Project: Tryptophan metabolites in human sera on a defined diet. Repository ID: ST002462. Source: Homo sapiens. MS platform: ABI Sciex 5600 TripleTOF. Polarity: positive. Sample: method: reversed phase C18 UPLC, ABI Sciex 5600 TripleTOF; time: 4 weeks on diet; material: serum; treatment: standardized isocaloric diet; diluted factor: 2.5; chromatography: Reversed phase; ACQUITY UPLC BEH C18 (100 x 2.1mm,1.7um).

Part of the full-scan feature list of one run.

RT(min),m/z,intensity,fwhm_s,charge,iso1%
0.42,131.962,4.4e1,14,-,-
0.42,196.905,3.6e1,18,-,-
0.42,146.971,3.1e1,21,-,-
0.42,60.085,3.0e1,18,-,-
0.46,176.999,7.3e1,21,-,-
0.46,148.054,7.0e1,18,-,-
0.46,115.949,6.4e1,16,-,-
0.46,167.095,5.7e1,12,-,-
0.46,197.982,4.4e1,16,-,-
0.46,83.945,3.9e1,30,-,-
0.46,169.211,3.4e1,12,-,-
0.50,369.394,2.2e2,12,-,-
0.50,135.005,7.3e1,25,-,-
0.50,355.149,6.5e1,18,-,-
0.50,116.985,5.5e1,12,-,-
0.50,339.304,5.2e1,18,-,-
0.50,154.101,4.9e1,21,-,-
0.50,149.073,3.5e1,28,-,-
0.54,140.000,7.2e1,28,-,-
0.54,223.086,5.4e1,18,-,-
0.54,188.076,4.5e1,12,-,-
0.54,179.002,4.3e1,16,-,-
0.58,391.330,3.4e2,16,-,-
0.58,243.910,1.5e2,9,-,-
0.58,138.068,1.4e2,7,-,-
0.58,217.884,1.3e2,9,-,-
0.58,141.082,1.2e2,11,-,-
0.58,111.052,1.1e2,18,-,-
0.58,351.345,9.4e1,16,-,-
0.58,234.007,8.8e1,9,-,-
0.58,169.116,8.4e1,14,-,-
0.58,146.095,6.5e1,23,-,-
0.58,107.057,6.3e1,21,-,-
0.58,144.078,5.6e1,18,-,-
0.58,131.128,3.7e1,9,-,-
0.62,82.019,8.2e2,7,-,-
0.62,145.048,5.4e2,7,-,-
0.62,56.968,4.6e2,9,-,-
0.62,67.026,3.8e2,7,-,-
0.62,61.011,2.3e2,9,-,-
0.62,66.023,1.8e2,11,-,-
0.62,125.997,1.7e2,14,-,-
0.62,84.017,1.5e2,7,-,-
0.62,62.028,1.4e2,11,-,-
0.62,247.920,8.1e1,11,-,-
0.62,151.050,8.1e1,14,-,-
0.62,172.114,7.6e1,18,-,-
0.62,220.202,7.3e1,11,-,-
0.62,219.920,6.7e1,28,-,-
0.62,109.037,4.9e1,25,-,-
0.62,168.119,4.8e1,14,-,-
0.62,84.003,3.8e1,25,-,-
0.65,111.019,5.1e2,9,-,-
0.65,182.980,1.3e2,7,-,-
0.65,182.098,1.0e2,16,-,-
0.65,221.138,8.3e1,18,-,-
0.69,84.087,7.2e2,9,-,-
0.69,116.080,6.0e2,11,-,-
0.69,169.111,5.2e2,30,-,-
0.69,275.920,3.8e2,9,-,-
0.69,155.094,2.0e2,14,-,-
0.69,140.082,1.7e2,28,-,-
0.69,215.112,1.2e2,14,-,-
0.69,205.108,9.6e1,21,-,-
0.69,239.113,9.3e1,21,-,-
0.69,129.114,8.5e1,11,-,-
0.69,198.095,7.3e1,16,-,-
0.69,166.101,7.0e1,25,-,-
0.69,152.084,6.5e1,23,-,-
0.69,111.085,6.5e1,16,-,-
0.69,275.192,5.3e1,14,-,-
0.69,124.098,4.6e1,21,-,-
0.73,336.053,6.4e2,14,-,-
0.73,492.942,4.9e2,12,-,-
0.73,335.163,4.8e2,21,1,30
0.73,449.063,2.8e2,14,-,-
0.73,214.078,1.9e2,18,-,-
0.73,260.925,1.5e2,14,-,-
0.73,317.165,1.3e2,9,-,-
0.73,245.075,1.3e2,14,-,-
0.73,239.187,1.3e2,7,-,-
0.73,433.973,1.2e2,14,-,-
0.73,350.072,1.2e2,14,-,-
0.73,177.140,7.6e1,14,-,-
0.73,163.093,6.1e1,14,-,-
0.73,203.171,5.4e1,9,-,-
0.77,114.075,4.8e2,7,-,-
0.77,136.060,2.9e2,9,-,-
0.77,404.048,2.3e2,16,-,-
0.77,423.093,2.2e2,16,-,-
0.77,381.068,1.5e2,9,-,-
0.77,393.342,1.3e2,14,-,-
0.77,233.121,1.3e2,14,-,-
0.77,318.164,7.1e1,9,-,-
0.77,172.075,5.8e1,18,-,-
0.77,309.238,5.5e1,14,-,-
0.81,355.098,7.6e2,18,1,17
0.81,413.313,4.4e2,14,1,33
0.81,395.083,3.9e2,14,-,-
0.81,491.089,2.8e2,21,1,26
0.81,287.101,2.5e2,14,-,-
0.81,343.064,2.1e2,14,-,-
0.81,421.316,1.5e2,9,-,-
0.81,389.326,1.2e2,14,-,-
0.81,351.139,1.2e2,21,-,-
0.81,231.097,7.6e1,16,-,-
0.81,245.106,4.2e1,14,-,-
0.81,211.117,4.1e1,16,-,-
0.85,207.072,1.7e2,14,-,-
0.85,393.126,1.2e2,14,-,-
0.85,337.054,7.2e1,14,-,-
0.88,462.915,4.8e2,12,-,-
0.88,380.943,4.3e2,14,-,-
0.88,394.919,4.1e2,9,-,-
0.88,472.045,4.1e2,14,-,-
0.96,173.110,1.5e2,18,-,-
1.00,284.111,9.4e2,7,-,-
1.00,97.035,5.3e2,11,-,-
1.00,138.065,4.6e2,7,-,-
1.00,145.063,4.2e2,11,-,-
1.00,85.034,4.1e2,11,-,-
1.04,414.093,8.0e2,9,-,-
1.04,119.026,4.0e2,7,-,-
1.04,277.118,9.0e1,14,-,-
1.08,148.111,5.2e2,9,-,-
1.08,213.145,1.5e2,9,-,-
1.11,241.180,7.8e2,12,1,17
1.11,68.016,6.3e2,9,-,-
1.11,187.077,5.0e2,14,-,-
1.11,130.977,4.7e2,9,-,-
1.11,96.968,3.8e2,9,-,-
1.11,119.044,2.8e2,11,-,-
1.11,112.964,2.1e2,7,-,-
1.11,89.946,1.9e2,9,-,-
1.11,99.051,1.8e2,11,-,-
1.11,197.980,1.2e2,9,-,-
1.11,113.973,1.0e2,16,-,-
1.11,157.112,7.0e1,18,-,-
1.15,84.086,5.0e2,7,-,-
1.15,102.062,4.2e2,9,-,-
1.15,56.052,2.4e2,14,-,-
1.19,115.059,1.0e2,30,-,-
1.19,180.123,4.5e1,21,-,-
1.23,159.043,7.0e2,12,-,-
1.23,122.107,5.6e2,18,-,-
1.23,205.086,2.6e2,12,-,-
1.23,190.163,2.3e2,7,-,-
1.23,102.100,1.4e2,14,-,-
1.23,109.074,9.4e1,16,-,-
1.23,309.259,7.9e1,11,-,-
1.27,113.044,6.4e2,7,-,-
1.27,310.148,4.1e2,9,-,-
1.27,153.055,3.3e2,7,-,-
1.27,256.158,2.8e2,7,-,-
1.27,341.130,2.3e2,18,-,-
1.27,279.124,1.9e2,16,-,-
1.27,115.967,1.0e2,11,-,-
1.27,167.086,9.3e1,14,-,-
1.27,188.109,8.7e1,14,-,-
1.27,197.113,8.3e1,18,-,-
1.27,174.093,7.0e1,16,-,-
1.27,194.976,6.9e1,11,-,-
1.27,239.094,5.1e1,21,-,-
1.31,163.091,6.8e1,14,-,-
1.38,392.335,5.7e1,18,-,-
1.38,155.121,5.0e1,18,-,-
1.38,168.080,4.5e1,11,-,-
1.38,199.188,3.9e1,11,-,-
1.42,253.146,3.9e2,21,-,-
1.42,154.098,2.2e2,16,-,-
1.42,243.111,1.4e2,30,-,-
1.42,120.091,1.1e2,18,-,-
1.42,176.083,9.4e1,21,-,-
1.42,143.121,3.8e1,34,-,-
1.42,136.033,3.2e1,14,-,-
1.42,174.165,3.1e1,14,-,-
1.46,256.994,1.9e2,14,-,-
1.46,267.089,1.7e2,7,-,-
1.46,258.991,1.6e2,9,-,-
1.46,374.111,1.1e2,11,-,-
1.46,281.081,8.9e1,23,-,-
1.46,221.138,7.4e1,28,-,-
1.46,237.027,6.1e1,18,-,-
1.46,174.131,5.6e1,23,-,-
1.46,180.082,4.4e1,44,-,-
1.46,255.261,4.1e1,21,-,-
1.46,105.078,3.8e1,44,-,-
1.50,355.110,1.3e2,21,-,-
1.50,79.059,3.4e1,39,-,-
1.50,205.217,3.1e1,16,-,-
1.54,152.071,6.4e2,14,-,-
1.54,284.130,6.4e2,9,-,-
1.54,181.070,2.5e2,16,-,-
1.54,306.115,2.1e2,14,-,-
1.54,180.119,2.0e2,7,-,-
1.54,271.293,1.5e2,21,-,-
1.54,341.134,1.4e2,18,-,-
1.54,194.138,1.2e2,14,-,-
1.54,231.108,1.1e2,21,-,-
1.54,172.113,1.1e2,18,-,-
1.54,270.308,8.9e1,12,-,-
1.54,367.341,8.7e1,30,-,-
1.54,253.208,8.5e1,18,-,-
1.54,279.189,8.0e1,18,-,-
1.54,166.103,7.0e1,25,-,-
1.54,349.328,6.8e1,12,-,-
1.54,177.074,6.5e1,18,-,-
1.54,88.083,5.7e1,48,-,-
1.54,365.324,5.6e1,16,-,-
1.54,170.134,5.5e1,18,-,-
1.54,277.248,5.4e1,11,-,-
1.54,188.075,5.4e1,16,-,-
1.54,154.062,5.2e1,16,-,-
1.54,111.089,5.0e1,14,-,-
1.54,214.167,4.7e1,21,-,-
1.54,171.120,4.3e1,18,-,-
1.54,156.078,4.3e1,18,-,-
1.54,142.062,2.6e1,16,-,-
1.57,84.050,6.8e2,9,-,-
1.57,313.180,1.4e2,30,-,-
1.57,98.068,1.0e2,44,-,-
1.57,101.031,8.1e1,14,-,-
1.57,257.277,7.7e1,23,-,-
1.57,199.057,7.5e1,23,-,-
1.57,141.107,6.7e1,25,-,-
1.57,120.075,6.6e1,12,-,-
1.57,143.094,6.4e1,23,-,-
1.57,146.072,5.6e1,9,-,-
1.57,147.128,5.6e1,21,-,-
1.57,131.129,5.3e1,48,-,-
1.57,172.150,5.0e1,25,-,-
1.57,122.072,4.7e1,25,-,-
1.57,146.129,3.8e1,18,-,-
1.57,81.038,3.8e1,48,-,-
1.57,125.034,2.7e1,25,-,-
1.61,181.044,8.2e2,7,-,-
1.61,149.106,2.5e2,16,-,-
1.61,215.039,2.0e2,23,-,-
1.61,384.349,2.0e2,14,-,-
1.61,292.105,1.7e2,18,-,-
1.61,219.126,1.7e2,14,-,-
1.61,158.170,1.6e2,7,-,-
1.61,213.145,1.4e2,25,-,-
1.61,201.977,1.3e2,16,-,-
1.61,169.112,1.2e2,18,-,-
1.61,163.126,1.1e2,16,-,-
1.61,372.145,1.0e2,48,-,-
1.61,281.953,9.0e1,14,-,-
1.61,135.128,8.8e1,18,-,-
1.61,196.117,8.7e1,28,-,-
1.61,168.119,8.1e1,14,-,-
1.61,125.070,7.0e1,30,-,-
1.61,83.065,6.5e1,9,-,-
1.61,242.281,5.5e1,23,-,-
1.61,201.110,3.8e1,16,-,-
1.61,259.217,2.9e1,14,-,-
1.65,55.011,1.9e2,60,-,-
1.65,211.164,5.7e1,18,-,-
1.65,160.148,5.6e1,14,-,-
1.65,197.109,5.2e1,23,-,-
1.65,221.177,4.9e1,21,-,-
1.69,135.938,1.8e2,14,-,-
1.69,151.126,1.4e2,32,-,-
1.73,87.050,1.6e2,23,-,-
1.73,316.171,1.3e2,28,-,-
1.73,132.077,1.1e2,90,-,-
1.73,355.150,6.3e1,23,-,-
1.73,183.124,6.1e1,18,-,-
1.77,153.080,3.2e2,16,-,-
1.77,140.084,1.2e2,23,-,-
1.77,139.123,1.1e2,60,-,-
1.77,156.116,1.1e2,16,-,-
1.77,121.111,7.3e1,18,-,-
1.77,99.125,7.0e1,39,-,-
1.77,139.090,6.7e1,28,-,-
1.77,201.144,5.2e1,18,-,-
1.80,53.847,7.2e1,53,-,-
1.80,83.055,4.3e1,41,-,-
1.84,150.944,1.6e2,51,-,-
1.84,358.242,1.4e2,28,-,-
1.84,203.992,1.2e2,14,-,-
1.84,385.351,1.1e2,18,-,-
1.84,102.099,1.1e2,48,-,-
1.84,227.165,9.6e1,18,-,-
1.84,369.359,9.5e1,25,-,-
1.84,199.126,7.7e1,39,-,-
1.84,159.059,7.7e1,30,-,-
1.84,175.127,7.2e1,18,-,-
1.84,224.093,6.8e1,14,-,-
1.84,188.147,6.7e1,21,-,-
1.84,137.935,6.4e1,25,-,-
1.84,85.107,6.2e1,32,-,-
1.84,135.092,5.3e1,7,-,-
1.84,138.105,5.0e1,12,-,-
1.84,173.979,4.0e1,18,-,-
1.88,128.081,5.0e2,18,-,-
1.88,155.096,4.3e2,14,-,-
1.88,109.084,2.2e2,9,-,-
1.88,152.085,6.9e1,18,-,-
1.88,211.129,5.7e1,64,-,-
1.88,149.074,4.0e1,44,-,-
1.88,207.197,3.2e1,23,-,-
1.88,221.209,2.7e1,18,-,-
1.92,351.345,2.4e2,9,-,-
1.92,234.115,2.3e2,23,-,-
1.92,205.106,2.2e2,41,-,-
1.92,369.391,1.9e2,11,-,-
1.92,226.282,1.7e2,12,-,-
1.92,297.290,1.5e2,34,-,-
1.92,257.140,1.4e2,11,-,-
1.92,373.143,1.3e2,18,-,-
1.92,239.263,1.3e2,14,-,-
1.92,179.123,1.2e2,11,-,-
1.92,134.084,8.6e1,23,-,-
1.92,115.085,6.4e1,23,-,-
1.92,169.209,5.1e1,16,-,-
1.92,97.035,4.5e1,41,-,-
1.92,109.911,4.2e1,23,-,-
1.96,68.016,8.4e2,34,-,-
1.96,60.048,1.9e2,28,-,-
1.96,59.052,1.9e2,44,-,-
1.96,313.176,1.6e2,9,-,-
1.96,139.052,4.3e1,23,-,-
1.96,81.058,4.3e1,18,-,-
1.96,166.915,4.0e1,18,-,-
2.00,133.941,7.6e2,11,-,-
2.00,465.497,7.6e2,16,1,32
2.00,136.073,7.4e2,14,-,-
2.00,148.945,7.3e2,18,-,-
2.00,353.360,6.2e2,28,-,-
2.00,131.940,6.1e2,11,-,-
2.00,113.070,5.4e2,11,-,-
2.00,144.114,4.8e2,14,-,-
2.00,217.128,4.5e2,11,-,-
2.00,123.065,3.9e2,16,-,-
2.00,155.194,3.8e2,9,-,-
2.00,127.050,3.7e2,51,-,-
2.00,164.086,3.7e2,14,-,-
2.00,130.083,3.5e2,14,-,-
2.00,127.158,3.5e2,14,-,-
2.00,118.133,3.4e2,21,-,-
2.00,139.013,3.1e2,16,-,-
2.00,241.277,3.1e2,16,-,-
2.00,268.132,2.9e2,18,-,-
2.00,80.055,2.8e2,21,-,-
2.00,107.914,2.7e2,11,-,-
2.00,100.083,2.6e2,28,-,-
2.00,110.069,2.5e2,28,-,-
2.00,128.981,2.3e2,11,-,-
2.00,153.106,2.2e2,16,-,-
2.00,100.121,1.8e2,16,-,-
2.00,384.341,1.7e2,16,-,-
2.00,95.093,1.7e2,14,-,-
2.00,90.910,1.7e2,11,-,-
2.00,170.112,1.1e2,28,-,-
2.00,161.111,1.1e2,14,-,-
2.00,159.128,1.1e2,28,-,-
2.00,107.095,9.1e1,11,-,-
2.03,61.043,3.6e2,30,-,-
2.03,171.165,4.9e1,28,-,-
2.07,352.352,8.4e2,23,-,-
2.07,118.096,8.2e2,11,1,6
2.07,220.133,7.5e2,14,-,-
2.07,113.973,6.3e2,18,-,-
2.07,114.980,5.4e2,16,-,-
2.07,146.040,4.7e2,11,-,-
2.07,143.972,4.7e2,18,-,-
2.07,381.321,4.4e2,21,-,-
2.07,94.071,4.4e2,9,-,-
2.07,195.931,3.9e2,16,-,-
2.07,141.176,3.3e2,9,-,-
2.07,140.106,3.3e2,48,-,-
2.07,97.073,3.3e2,11,-,-
2.07,128.076,3.2e2,12,-,-
2.07,111.127,3.0e2,16,-,-
2.07,167.931,2.9e2,7,-,-
2.07,150.035,2.8e2,16,-,-
2.07,132.113,2.6e2,11,-,-
2.07,122.106,2.5e2,11,-,-
2.07,384.345,2.2e2,25,-,-
2.07,220.202,2.1e2,28,-,-
2.07,84.965,2.1e2,18,-,-
2.07,141.001,2.0e2,16,-,-
2.07,69.049,1.9e2,25,-,-
2.07,113.142,1.8e2,23,-,-
2.07,112.053,1.8e2,18,-,-
2.07,111.054,1.8e2,32,-,-
2.07,129.030,1.6e2,11,-,-
2.07,184.112,1.5e2,11,-,-
2.07,141.103,1.3e2,16,-,-
2.07,125.998,1.3e2,11,-,-
2.07,123.055,1.2e2,21,-,-
2.07,112.085,1.2e2,48,-,-
2.07,116.080,1.2e2,25,-,-
2.07,100.047,1.1e2,28,-,-
2.11,136.088,3.3e2,9,-,-
2.11,146.071,1.6e2,21,-,-
2.11,83.066,3.8e1,16,-,-
2.15,201.976,1.4e2,14,-,-
2.15,180.119,1.1e2,23,-,-
